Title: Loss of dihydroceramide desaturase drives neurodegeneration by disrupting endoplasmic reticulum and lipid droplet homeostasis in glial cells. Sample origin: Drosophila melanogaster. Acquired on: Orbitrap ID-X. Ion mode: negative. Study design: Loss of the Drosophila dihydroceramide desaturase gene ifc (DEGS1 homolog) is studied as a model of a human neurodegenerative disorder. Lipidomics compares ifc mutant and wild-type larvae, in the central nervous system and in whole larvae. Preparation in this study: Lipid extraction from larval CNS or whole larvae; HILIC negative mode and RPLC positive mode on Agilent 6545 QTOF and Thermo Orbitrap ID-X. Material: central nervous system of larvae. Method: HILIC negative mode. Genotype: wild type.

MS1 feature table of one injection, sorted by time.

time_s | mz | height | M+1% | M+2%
328 | 106.981 | 2.5e3 | - | -
328 | 99.045 | 2.4e3 | - | -
328 | 521.036 | 2.2e3 | - | -
328 | 251.018 | 1.8e3 | - | -
330 | 271.004 | 2.2e4 | - | -
330 | 335.095 | 8.2e3 | - | -
330 | 132.929 | 3.0e3 | - | -
330 | 112.004 | 3.0e3 | - | -
330 | 94.030 | 2.8e3 | - | -
330 | 105.046 | 2.7e3 | - | -
330 | 419.958 | 2.3e3 | - | -
330 | 81.953 | 2.2e3 | - | -
330 | 113.024 | 2.1e3 | - | -
330 | 125.009 | 2.1e3 | - | -
330 | 273.000 | 2.1e3 | - | -
332 | 89.024 | 2.1e4 | - | -
332 | 134.894 | 1.2e4 | - | -
332 | 160.842 | 7.4e3 | - | -
332 | 173.495 | 6.3e3 | - | -
332 | 75.009 | 5.9e3 | - | -
332 | 125.899 | 5.3e3 | - | -
332 | 89.024 | 4.9e3 | - | -
332 | 162.839 | 4.8e3 | - | -
332 | 297.973 | 4.5e3 | - | -
332 | 136.891 | 4.1e3 | - | -
332 | 146.036 | 2.9e3 | - | -
332 | 112.040 | 2.9e3 | - | -
332 | 85.004 | 2.7e3 | - | -
332 | 73.029 | 2.7e3 | - | -
332 | 137.940 | 2.7e3 | - | -
332 | 207.990 | 2.4e3 | - | -
332 | 119.035 | 2.0e3 | - | -
332 | 327.309 | 2.0e3 | - | -
332 | 127.897 | 2.0e3 | - | -
334 | 118.049 | 1.9e4 | 17 | -
334 | 105.936 | 3.6e3 | - | -
334 | 130.051 | 3.6e3 | - | -
334 | 98.967 | 2.7e3 | - | -
334 | 122.025 | 2.4e3 | - | -
336 | 112.984 | 7.4e3 | - | -
336 | 162.031 | 4.3e3 | - | -
336 | 145.050 | 3.6e3 | - | -
336 | 156.041 | 2.9e3 | - | -
336 | 115.040 | 2.6e3 | - | -
336 | 202.033 | 2.2e3 | - | -
336 | 154.087 | 2.1e3 | - | -
336 | 300.002 | 2.1e3 | - | -
337 | 74.024 | 6.7e3 | - | -
337 | 135.045 | 5.3e3 | - | -
337 | 118.041 | 4.2e3 | - | -
337 | 129.056 | 3.4e3 | - | -
337 | 131.035 | 2.9e3 | - | -
337 | 86.025 | 2.0e3 | - | -
339 | 135.945 | 6.7e3 | - | -
339 | 159.031 | 6.2e3 | - | -
339 | 249.055 | 4.2e3 | - | -
339 | 145.050 | 4.0e3 | - | -
339 | 292.017 | 3.2e3 | - | -
339 | 81.046 | 2.5e3 | - | -
339 | 94.030 | 2.4e3 | - | -
339 | 187.097 | 2.4e3 | - | -
339 | 107.934 | 2.1e3 | - | -
339 | 208.935 | 2.0e3 | - | -
341 | 346.046 | 9.7e3 | - | -
341 | 96.977 | 9.5e3 | - | -
341 | 235.954 | 9.4e3 | - | -
341 | 368.038 | 9.2e3 | - | -
341 | 99.019 | 8.0e3 | - | -
341 | 283.259 | 7.9e3 | - | -
341 | 141.030 | 6.2e3 | - | -
341 | 125.035 | 4.6e3 | - | -
341 | 232.925 | 4.6e3 | - | -
341 | 137.035 | 4.2e3 | - | -
341 | 424.034 | 4.0e3 | - | -
341 | 160.025 | 3.4e3 | - | -
341 | 158.036 | 3.4e3 | - | -
341 | 162.982 | 3.4e3 | - | -
341 | 105.046 | 3.3e3 | - | -
341 | 143.108 | 3.3e3 | - | -
341 | 212.835 | 3.0e3 | - | -
341 | 153.030 | 2.9e3 | - | -
341 | 200.056 | 2.7e3 | - | -
341 | 122.025 | 2.4e3 | - | -
341 | 165.030 | 2.2e3 | - | -
341 | 131.046 | 2.1e3 | - | -
341 | 156.066 | 1.9e3 | - | -
343 | 89.024 | 2.1e4 | - | -
343 | 154.947 | 1.8e4 | - | -
343 | 255.229 | 1.4e4 | - | -
343 | 172.958 | 1.4e4 | - | -
343 | 134.047 | 1.1e4 | - | -
343 | 100.986 | 7.8e3 | - | -
343 | 157.123 | 6.5e3 | - | -
343 | 142.051 | 5.3e3 | - | -
343 | 693.119 | 5.1e3 | - | -
343 | 276.932 | 5.0e3 | - | -
343 | 105.936 | 4.4e3 | - | -
343 | 148.051 | 3.7e3 | - | -
343 | 93.019 | 3.7e3 | - | -
343 | 132.929 | 3.7e3 | - | -
